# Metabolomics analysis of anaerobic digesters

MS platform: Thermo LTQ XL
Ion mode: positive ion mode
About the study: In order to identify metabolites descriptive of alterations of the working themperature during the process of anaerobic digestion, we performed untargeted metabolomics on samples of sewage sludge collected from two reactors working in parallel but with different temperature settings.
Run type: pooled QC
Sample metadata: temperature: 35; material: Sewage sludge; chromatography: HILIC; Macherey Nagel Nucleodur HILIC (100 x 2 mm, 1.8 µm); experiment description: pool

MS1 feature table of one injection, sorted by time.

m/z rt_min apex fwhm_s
140.001 19.55 2.5e5 12
241.528 19.55 8.1e3 5
118.086 19.58 2.1e4 7
158.985 19.59 1.2e4 22
98.975 19.59 1.1e4 16
288.117 19.59 9.5e3 13
141.005 19.59 8.8e3 53
60.057 19.59 8.1e3 10
261.130 19.59 7.7e3 11
325.072 19.61 1.7e4 9
155.154 19.61 1.0e4 65
165.109 19.62 2.2e5 15
146.099 19.62 1.0e4 10
213.934 19.62 8.4e3 17
130.159 19.64 1.3e5 41
164.117 19.64 1.9e4 5
398.002 19.64 1.0e4 31
168.122 19.64 9.0e3 10
286.107 19.65 1.6e4 13
158.985 19.65 1.2e4 24
200.027 19.67 1.1e4 12
268.096 19.70 2.7e4 6
124.086 19.70 1.2e4 109
104.106 19.70 1.2e4 16
98.975 19.70 1.0e4 20
138.938 19.71 9.3e3 22
114.091 19.74 1.0e4 7
306.263 19.74 8.0e3 24
140.001 19.76 2.2e5 7
364.091 19.76 2.1e4 67
384.082 19.76 1.8e4 13
391.224 19.76 9.5e3 10
287.116 19.77 1.0e5 19
302.305 19.77 8.6e3 36
372.347 19.77 7.6e3 24
146.093 19.79 2.6e4 7
268.098 19.79 1.7e4 21
80.993 19.79 8.5e3 53
164.140 19.80 8.2e3 9
83.060 19.82 1.0e4 12
358.367 19.82 7.6e3 12
325.073 19.85 1.6e4 13
165.109 19.91 2.4e5 18
88.075 19.91 8.1e4 97
165.965 19.91 2.7e4 33
546.399 19.92 1.1e4 14
158.985 19.92 9.7e3 22
309.099 19.94 8.1e3 21
168.122 19.94 7.6e3 25
82.970 19.95 1.0e4 66
200.027 19.95 8.6e3 14
120.966 19.97 3.6e4 9
222.005 19.97 1.7e4 38
326.066 19.97 1.4e4 15
204.141 19.97 1.2e4 25
274.274 19.97 9.4e3 35
289.113 19.97 9.2e3 23
411.322 19.97 9.0e3 20
165.109 20.00 2.4e5 8
164.106 20.00 6.1e4 7
114.892 20.00 9.2e3 29
406.202 20.00 9.0e3 16
325.072 20.01 1.6e4 12
104.992 20.01 1.4e4 7
167.110 20.01 8.4e3 33
144.981 20.03 3.1e4 92
198.185 20.03 1.8e4 5
131.162 20.04 1.0e4 34
217.049 20.04 9.7e3 12
164.094 20.04 8.7e3 13
288.117 20.06 1.2e4 9
140.001 20.07 2.0e5 5
74.096 20.07 1.1e5 13
183.047 20.07 1.4e4 12
117.113 20.07 1.3e4 23
267.172 20.07 8.3e3 7
391.284 20.09 1.3e4 77
104.992 20.10 1.4e4 38
105.042 20.10 1.3e4 58
286.122 20.10 1.1e4 14
207.159 20.10 9.2e3 35
155.154 20.10 8.7e3 17
200.019 20.10 8.4e3 31
164.106 20.12 7.1e4 9
306.263 20.12 1.1e4 9
193.143 20.12 1.0e4 6
382.028 20.12 7.5e3 12
165.109 20.13 2.5e5 16
112.895 20.13 1.9e4 39
200.027 20.13 8.7e3 7
326.066 20.15 1.4e4 37
131.162 20.15 9.4e3 30
139.991 20.15 8.0e3 15
96.921 20.18 1.5e4 27
164.079 20.19 1.3e4 15
98.975 20.19 1.0e4 17
146.093 20.21 1.9e4 4
151.096 20.21 1.0e4 39
83.060 20.22 1.6e4 4
109.076 20.22 8.6e3 10
118.086 20.25 3.0e4 42
287.116 20.28 1.1e5 40
268.097 20.28 1.9e4 15
286.106 20.28 1.5e4 23
370.331 20.28 8.2e3 6
64.015 20.30 3.6e5 4
325.072 20.31 1.5e4 24
140.001 20.33 1.9e5 9
286.107 20.33 2.3e4 7
158.985 20.33 9.0e3 16
164.095 20.33 7.8e3 6
105.042 20.34 1.3e4 7
309.098 20.36 7.8e3 13
237.978 20.37 9.3e3 30
165.965 20.40 1.8e4 37
372.347 20.40 1.1e4 16
164.095 20.40 1.1e4 14
164.107 20.42 4.5e4 3
164.079 20.43 1.6e4 26
140.001 20.45 1.9e5 7
164.140 20.45 1.6e4 38
268.103 20.46 1.6e4 34
150.094 20.46 1.3e4 27
164.123 20.46 1.1e4 20
153.090 20.46 9.0e3 30
288.117 20.48 1.5e4 25
278.955 20.48 9.1e3 8
213.934 20.48 8.0e3 4
74.096 20.49 1.1e5 24
479.276 20.49 2.4e4 35
325.073 20.49 2.2e4 6
435.250 20.49 1.9e4 67
77.071 20.49 1.1e4 24
289.113 20.49 8.4e3 12
64.015 20.51 3.8e5 6
411.321 20.51 9.5e3 14
370.331 20.51 7.5e3 5
158.153 20.52 1.1e4 5
138.938 20.52 1.1e4 51
546.400 20.52 1.1e4 5
306.264 20.52 8.6e3 38
286.106 20.55 1.8e4 18
104.107 20.55 1.0e4 15
164.096 20.55 9.8e3 13
267.172 20.55 8.3e3 8
140.001 20.58 2.1e5 9
165.109 20.60 2.8e5 16
130.158 20.60 1.1e5 69
287.116 20.61 1.0e5 10
411.322 20.61 7.6e3 4
183.047 20.63 1.9e4 6
256.973 20.63 1.2e4 18
166.116 20.63 7.9e3 23
502.372 20.64 1.6e4 52
117.113 20.64 1.4e4 7
98.975 20.64 1.0e4 37
286.122 20.66 1.4e4 29
302.305 20.66 1.3e4 36
260.044 20.66 9.3e3 19
151.096 20.66 9.2e3 38
278.955 20.66 8.6e3 8
289.113 20.66 8.5e3 6
140.001 20.70 1.8e5 17
164.107 20.76 8.1e4 6
218.996 20.76 1.1e4 6
286.120 20.78 1.9e4 40
338.967 20.81 9.0e3 34
330.336 20.82 1.1e4 39
164.123 20.82 8.2e3 5
372.347 20.84 9.1e3 30
81.987 20.85 3.2e4 68
146.094 20.85 2.1e4 17
164.107 20.87 1.0e5 7
117.113 20.87 1.4e4 21
200.019 20.87 8.9e3 13
83.060 20.87 8.4e3 9
139.990 20.87 7.8e3 27
112.895 20.88 2.0e4 45
165.107 20.88 1.4e4 24
288.117 20.88 1.3e4 22
141.005 20.88 7.6e3 15
326.067 20.90 1.5e4 53
146.099 20.90 1.2e4 17
104.107 20.90 8.6e3 13
165.109 20.91 2.7e5 8
194.495 20.91 8.0e3 40
325.073 20.93 1.8e4 68
105.042 20.93 1.2e4 14
74.096 20.96 9.8e4 43
69.044 20.99 7.7e3 10
382.028 21.00 8.8e3 20
165.109 21.02 2.8e5 6
146.093 21.02 1.7e4 19
104.992 21.03 1.5e4 22
288.117 21.03 1.5e4 23
260.044 21.03 9.0e3 45
195.122 21.03 8.2e3 7
200.019 21.03 7.9e3 7
449.217 21.03 7.6e3 14
204.141 21.05 1.4e4 7
165.109 21.09 2.8e5 7
164.105 21.09 5.1e4 7
164.127 21.09 9.2e3 16
138.938 21.09 8.7e3 35
158.996 21.11 3.6e4 41
286.123 21.11 1.2e4 16
98.975 21.11 1.0e4 21
104.992 21.11 9.7e3 11
140.001 21.12 1.6e5 56
164.119 21.12 1.8e4 19
131.162 21.12 9.3e3 29
274.274 21.12 8.7e3 38
480.279 21.12 7.7e3 7
164.140 21.14 1.4e4 8
207.159 21.15 9.3e3 80
114.091 21.18 1.1e4 4
458.349 21.20 1.2e4 8
81.044 21.20 8.9e3 26
64.015 21.21 3.3e5 13
112.896 21.21 1.8e4 4
124.086 21.21 1.1e4 53
306.263 21.21 1.0e4 34
105.042 21.21 1.0e4 9
165.109 21.23 2.9e5 11
164.114 21.23 4.3e4 4
164.140 21.23 1.6e4 5
243.287 21.26 9.5e3 33
372.346 21.26 7.5e3 23
192.141 21.27 5.9e4 117
289.112 21.27 8.4e3 19
114.091 21.29 2.1e4 8
104.107 21.29 8.8e3 17
195.122 21.29 8.1e3 14
180.978 21.30 2.0e4 48
104.992 21.30 1.5e4 13
507.328 21.30 1.1e4 21
241.049 21.30 7.9e3 13
218.996 21.30 7.8e3 4
64.015 21.32 3.7e5 5
112.895 21.32 2.7e4 32
178.126 21.35 1.3e4 6
338.967 21.35 7.7e3 13
64.015 21.36 3.3e5 7
167.963 21.36 1.3e4 39
268.103 21.36 1.3e4 13
268.097 21.38 2.5e4 8
286.120 21.38 1.9e4 31
60.044 21.38 1.5e4 9
105.042 21.38 1.5e4 23
124.095 21.38 1.4e4 14
164.140 21.38 1.4e4 15
358.367 21.38 1.1e4 50
546.399 21.44 1.0e4 32
382.028 21.44 7.8e3 11
138.938 21.44 7.6e3 19
66.148 21.45 8.5e3 158
165.109 21.47 3.1e5 12
146.094 21.47 1.2e4 12
60.057 21.47 8.7e3 11
287.116 21.48 1.2e5 89
267.171 21.48 9.2e3 13
178.125 21.50 2.2e4 71
77.071 21.50 1.3e4 20
419.276 21.51 1.9e4 41
81.044 21.51 1.1e4 5
166.116 21.51 9.9e3 19
364.091 21.53 1.9e4 72
79.990 21.54 1.2e4 16
60.045 21.54 9.7e3 9
164.106 21.56 8.5e4 5
286.106 21.56 1.7e4 32
391.284 21.56 1.1e4 60
146.093 21.57 1.8e4 13
268.103 21.57 1.4e4 9
222.005 21.59 9.3e3 20
64.015 21.60 3.6e5 6
81.987 21.60 2.4e4 20
83.060 21.60 1.0e4 50
326.067 21.60 1.0e4 29
181.028 21.62 1.8e5 83
165.107 21.63 2.3e4 10
105.042 21.63 1.2e4 19
96.921 21.63 1.1e4 50
158.985 21.63 1.0e4 7
112.895 21.66 2.4e4 45
104.107 21.66 1.0e4 42
81.044 21.68 7.5e3 12
414.322 21.69 1.6e4 9
256.964 21.69 1.5e4 17
95.060 21.69 8.0e3 11
242.087 21.71 1.5e4 31
183.047 21.72 9.4e3 16
165.109 21.74 3.2e5 36
104.992 21.74 1.3e4 19
59.047 21.74 9.2e3 68
56.049 21.74 8.9e3 21
60.057 21.74 8.9e3 11
286.097 21.74 7.6e3 8
208.990 21.77 8.5e3 32
131.162 21.77 7.5e3 21
326.067 21.78 1.4e4 23
163.968 21.80 2.1e4 39
286.122 21.80 1.3e4 9
194.117 21.80 1.0e4 22
104.992 21.80 9.1e3 14
98.975 21.80 8.8e3 46
109.076 21.80 7.5e3 6
193.142 21.81 7.6e3 26
288.117 21.83 1.5e4 22
64.015 21.84 3.2e5 6
286.106 21.84 1.7e4 28
153.090 21.84 1.3e4 26
59.073 21.84 9.1e3 88
146.094 21.86 2.0e4 9
267.171 21.86 9.9e3 9
164.107 21.87 1.0e5 14
158.984 21.87 9.4e3 15
155.154 21.87 7.6e3 35
117.113 21.89 2.3e4 12
81.987 21.89 1.9e4 4
166.116 21.89 9.7e3 11
166.112 21.90 1.6e4 39
274.273 21.90 1.2e4 37
164.092 21.95 9.2e3 19
81.987 21.99 2.7e4 14
164.140 22.01 1.0e4 12
77.071 22.01 9.6e3 29
64.015 22.04 3.8e5 16
164.106 22.04 9.6e4 4
325.072 22.04 1.5e4 18
120.966 22.04 1.4e4 6
204.015 22.04 7.8e3 9
166.116 22.04 7.6e3 12
164.126 22.07 9.4e3 23
166.106 22.09 1.9e5 188
140.001 22.09 1.0e5 56
411.321 22.10 1.1e4 54
80.993 22.10 7.7e3 24
64.015 22.13 3.3e5 5
164.097 22.13 1.3e4 14
372.347 22.13 1.2e4 47
96.921 22.13 1.1e4 24
155.154 22.13 9.7e3 15
449.216 22.13 8.4e3 32
286.106 22.15 1.9e4 6
104.992 22.15 1.3e4 40
406.202 22.15 1.2e4 30
164.124 22.15 9.4e3 21
81.044 22.15 9.1e3 23
507.328 22.15 8.2e3 42
166.114 22.16 1.8e4 14
286.120 22.16 1.7e4 8
64.015 22.18 3.1e5 4
112.895 22.19 1.9e4 55
325.073 22.19 1.4e4 29
306.263 22.19 1.1e4 27
131.162 22.19 8.0e3 7
105.042 22.21 1.5e4 23
117.113 22.22 2.1e4 4
194.117 22.22 8.9e3 31
165.109 22.24 3.2e5 7
64.015 22.27 3.3e5 9
268.097 22.27 1.6e4 22
81.987 22.28 2.4e4 31
382.028 22.28 1.1e4 59
66.148 22.28 8.4e3 105
391.224 22.33 9.6e3 15
77.071 22.33 8.1e3 9
286.108 22.36 1.7e4 18
286.121 22.36 1.5e4 24
289.113 22.36 7.5e3 7
326.066 22.37 1.3e4 18
114.892 22.37 1.1e4 10
114.091 22.39 1.3e4 11
288.117 22.40 1.2e4 15
325.069 22.42 2.1e4 10
114.091 22.42 1.7e4 22
268.102 22.42 1.3e4 30
247.209 22.42 9.1e3 5
269.100 22.42 7.6e3 7
164.115 22.43 3.6e4 5
178.125 22.43 2.2e4 23
164.079 22.43 1.4e4 8
124.094 22.43 1.4e4 63
120.966 22.45 1.0e4 8
222.005 22.45 8.9e3 11
77.071 22.46 1.1e4 39
83.060 22.49 8.2e3 17
164.123 22.51 9.8e3 14
123.091 22.54 3.5e5 9
104.992 22.54 1.2e4 48
370.331 22.54 8.4e3 24
151.096 22.58 9.1e3 52
81.044 22.61 1.0e4 22
165.109 22.63 3.1e5 17
64.015 22.63 3.0e5 5
164.171 22.63 2.4e4 263
325.072 22.63 1.5e4 5
81.987 22.64 2.2e4 17
83.060 22.64 9.4e3 5
